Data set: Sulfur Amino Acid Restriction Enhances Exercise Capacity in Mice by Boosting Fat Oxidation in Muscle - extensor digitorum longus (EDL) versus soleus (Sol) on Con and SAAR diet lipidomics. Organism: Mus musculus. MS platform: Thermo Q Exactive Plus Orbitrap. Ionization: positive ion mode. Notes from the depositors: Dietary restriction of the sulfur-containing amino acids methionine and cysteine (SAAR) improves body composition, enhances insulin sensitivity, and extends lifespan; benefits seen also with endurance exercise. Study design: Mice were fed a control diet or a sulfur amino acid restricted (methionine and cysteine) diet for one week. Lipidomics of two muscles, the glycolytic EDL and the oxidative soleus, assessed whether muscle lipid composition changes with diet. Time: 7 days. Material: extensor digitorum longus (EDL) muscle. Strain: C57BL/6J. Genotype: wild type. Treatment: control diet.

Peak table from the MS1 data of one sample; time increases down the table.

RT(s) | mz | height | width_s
625 | 411.310 | 4.9e5 | 15
625 | 480.426 | 4.8e5 | 11
625 | 411.419 | 3.9e5 | 8
625 | 492.403 | 3.6e5 | 24
625 | 495.440 | 3.6e5 | 17
626 | 361.310 | 1.2e6 | 88
626 | 428.337 | 8.9e5 | 13
626 | 676.303 | 5.8e5 | 39
626 | 359.294 | 5.3e5 | 128
626 | 370.331 | 4.7e5 | 11
626 | 448.414 | 4.7e5 | 42
626 | 346.274 | 3.9e5 | 10
626 | 980.609 | 3.5e5 | 8
626 | 403.341 | 3.5e5 | 8
626 | 352.321 | 3.3e5 | 13
628 | 816.640 | 1.1e6 | 10
628 | 557.339 | 6.8e5 | 10
628 | 994.589 | 4.9e5 | 10
628 | 715.634 | 3.6e5 | 11
628 | 317.305 | 3.6e5 | 8
629 | 305.245 | 1.4e6 | 8
629 | 856.533 | 1.1e6 | 29
629 | 300.289 | 4.4e5 | 8
629 | 261.221 | 3.7e5 | 11
629 | 838.523 | 3.7e5 | 34
629 | 331.263 | 3.1e5 | 22
630 | 674.287 | 1.4e6 | 11
632 | 285.221 | 2.2e6 | 13
632 | 566.462 | 5.6e5 | 10
633 | 408.308 | 1.3e6 | 10
633 | 431.384 | 1.3e6 | 10
633 | 459.415 | 1.1e6 | 10
633 | 473.431 | 6.8e5 | 10
633 | 771.645 | 5.1e5 | 7
633 | 762.514 | 3.1e5 | 7
635 | 383.243 | 1.7e6 | 10
635 | 772.614 | 1.2e6 | 10
635 | 709.681 | 9.4e5 | 11
635 | 346.295 | 9.1e5 | 8
635 | 351.250 | 5.0e5 | 10
636 | 373.309 | 2.0e6 | 73
636 | 365.232 | 1.4e6 | 10
636 | 407.279 | 1.3e6 | 10
636 | 820.520 | 1.0e6 | 10
636 | 405.225 | 1.0e6 | 10
636 | 540.499 | 9.2e5 | 24
636 | 424.238 | 4.3e5 | 10
636 | 409.403 | 4.1e5 | 14
636 | 688.500 | 3.9e5 | 10
636 | 421.403 | 3.5e5 | 11
636 | 462.430 | 3.3e5 | 70
637 | 779.470 | 1.1e6 | 10
637 | 341.160 | 7.0e5 | 10
637 | 259.169 | 5.6e5 | 13
637 | 523.472 | 5.2e5 | 21
637 | 622.577 | 4.4e5 | 29
637 | 334.310 | 4.3e5 | 18
637 | 327.229 | 4.3e5 | 18
637 | 397.367 | 3.4e5 | 14
639 | 692.298 | 8.9e5 | 21
639 | 396.326 | 7.2e5 | 14
639 | 816.755 | 3.8e5 | 11
639 | 472.415 | 3.6e5 | 67
640 | 473.281 | 2.6e6 | 10
640 | 560.386 | 1.4e6 | 8
640 | 546.371 | 1.1e6 | 8
640 | 477.466 | 9.2e5 | 11
640 | 828.755 | 8.9e5 | 11
640 | 313.216 | 4.7e5 | 10
642 | 395.388 | 2.6e6 | 11
642 | 728.588 | 1.3e6 | 11
642 | 352.190 | 8.5e5 | 10
642 | 572.386 | 6.0e5 | 8
642 | 590.397 | 5.9e5 | 8
642 | 574.402 | 5.1e5 | 10
642 | 522.437 | 5.0e5 | 10
642 | 494.493 | 3.7e5 | 11
643 | 701.204 | 1.1e6 | 13
643 | 582.509 | 4.1e5 | 45
643 | 723.186 | 3.7e5 | 13
644 | 500.431 | 1.1e6 | 14
644 | 411.383 | 6.6e5 | 13
644 | 367.335 | 4.1e5 | 11
646 | 298.310 | 8.8e5 | 10
646 | 349.211 | 3.8e5 | 13
646 | 418.331 | 3.4e5 | 10
647 | 982.625 | 9.6e5 | 11
649 | 359.315 | 2.8e6 | 10
649 | 510.488 | 9.3e5 | 32
649 | 800.495 | 4.8e5 | 11
649 | 398.326 | 3.7e5 | 8
650 | 363.252 | 1.9e6 | 21
650 | 547.403 | 1.5e6 | 10
650 | 561.418 | 1.4e6 | 8
650 | 684.562 | 1.2e6 | 11
650 | 346.310 | 8.4e5 | 11
650 | 462.358 | 6.6e5 | 18
650 | 493.461 | 5.5e5 | 29
650 | 591.429 | 5.2e5 | 8
650 | 293.283 | 4.9e5 | 12
650 | 615.344 | 4.3e5 | 8
650 | 996.605 | 3.9e5 | 12
650 | 575.435 | 3.9e5 | 11
651 | 375.325 | 2.6e6 | 73
651 | 570.382 | 9.4e5 | 10
651 | 349.271 | 8.0e5 | 8
651 | 556.366 | 7.9e5 | 8
651 | 714.279 | 7.7e5 | 11
651 | 417.297 | 7.5e5 | 8
651 | 532.366 | 6.1e5 | 8
651 | 371.294 | 5.4e5 | 145
651 | 658.292 | 5.2e5 | 28
651 | 563.398 | 5.1e5 | 8
651 | 395.315 | 5.0e5 | 8
651 | 510.452 | 3.6e5 | 14
651 | 775.568 | 3.3e5 | 24
651 | 524.467 | 3.3e5 | 21
651 | 420.308 | 3.2e5 | 6
653 | 385.234 | 2.2e6 | 7
653 | 416.337 | 1.3e6 | 10
653 | 519.371 | 9.2e5 | 10
653 | 751.632 | 8.4e5 | 22
653 | 255.210 | 8.2e5 | 18
653 | 407.293 | 7.4e5 | 8
653 | 739.575 | 7.2e5 | 11
653 | 456.347 | 5.9e5 | 8
653 | 698.285 | 5.6e5 | 12
653 | 490.210 | 5.4e5 | 6
653 | 545.454 | 5.2e5 | 14
653 | 455.351 | 5.0e5 | 57
653 | 449.340 | 5.0e5 | 7
653 | 447.323 | 4.5e5 | 8
653 | 457.367 | 4.3e5 | 82
653 | 497.360 | 4.2e5 | 10
653 | 834.585 | 4.1e5 | 11
653 | 478.410 | 4.1e5 | 10
653 | 266.172 | 4.0e5 | 10
653 | 495.344 | 4.0e5 | 10
653 | 385.307 | 3.9e5 | 11
653 | 483.366 | 3.8e5 | 7
653 | 479.349 | 3.6e5 | 10
653 | 379.281 | 3.4e5 | 12
653 | 477.334 | 3.2e5 | 8
653 | 441.335 | 3.2e5 | 12
654 | 704.635 | 2.8e6 | 10
654 | 397.307 | 1.5e6 | 10
654 | 421.292 | 1.4e6 | 8
654 | 393.297 | 1.2e6 | 7
654 | 353.341 | 1.2e6 | 36
654 | 395.292 | 1.2e6 | 10
654 | 423.214 | 1.0e6 | 11
654 | 413.266 | 9.9e5 | 10
654 | 405.333 | 9.8e5 | 10
654 | 399.323 | 9.7e5 | 10
654 | 468.228 | 9.6e5 | 8
654 | 360.323 | 9.3e5 | 8
654 | 483.272 | 7.9e5 | 11
654 | 836.542 | 7.0e5 | 11
654 | 365.266 | 6.8e5 | 8
654 | 365.302 | 6.5e5 | 12
654 | 363.156 | 5.7e5 | 10
654 | 844.546 | 5.6e5 | 15
654 | 593.942 | 5.2e5 | 10
654 | 696.270 | 5.2e5 | 11
654 | 321.239 | 5.0e5 | 8
654 | 721.585 | 4.5e5 | 10
654 | 335.255 | 4.3e5 | 6
654 | 515.443 | 4.3e5 | 12
654 | 483.381 | 4.3e5 | 7
654 | 293.208 | 4.2e5 | 8
654 | 707.606 | 4.1e5 | 10
654 | 317.284 | 4.1e5 | 63
654 | 377.302 | 3.6e5 | 11
654 | 413.302 | 3.6e5 | 10
654 | 471.214 | 3.4e5 | 8
654 | 453.335 | 3.4e5 | 17
654 | 445.307 | 3.3e5 | 8
655 | 814.558 | 2.5e6 | 8
655 | 406.310 | 1.4e6 | 10
655 | 674.287 | 1.4e6 | 32
655 | 443.220 | 1.2e6 | 8
655 | 613.365 | 1.1e6 | 8
655 | 363.325 | 9.6e5 | 77
655 | 339.325 | 8.5e5 | 42
655 | 475.412 | 8.3e5 | 8
655 | 425.341 | 7.0e5 | 73
655 | 376.329 | 6.9e5 | 67
655 | 311.234 | 6.3e5 | 10
655 | 533.885 | 5.5e5 | 11
655 | 709.206 | 5.0e5 | 6
655 | 329.283 | 4.9e5 | 54
655 | 365.248 | 4.7e5 | 10
655 | 531.438 | 4.2e5 | 11
655 | 339.268 | 4.1e5 | 102
655 | 371.315 | 4.1e5 | 8
655 | 301.211 | 3.9e5 | 12
655 | 435.308 | 3.6e5 | 8
655 | 360.293 | 3.6e5 | 12
655 | 382.071 | 3.1e5 | 6
657 | 315.232 | 2.4e6 | 8
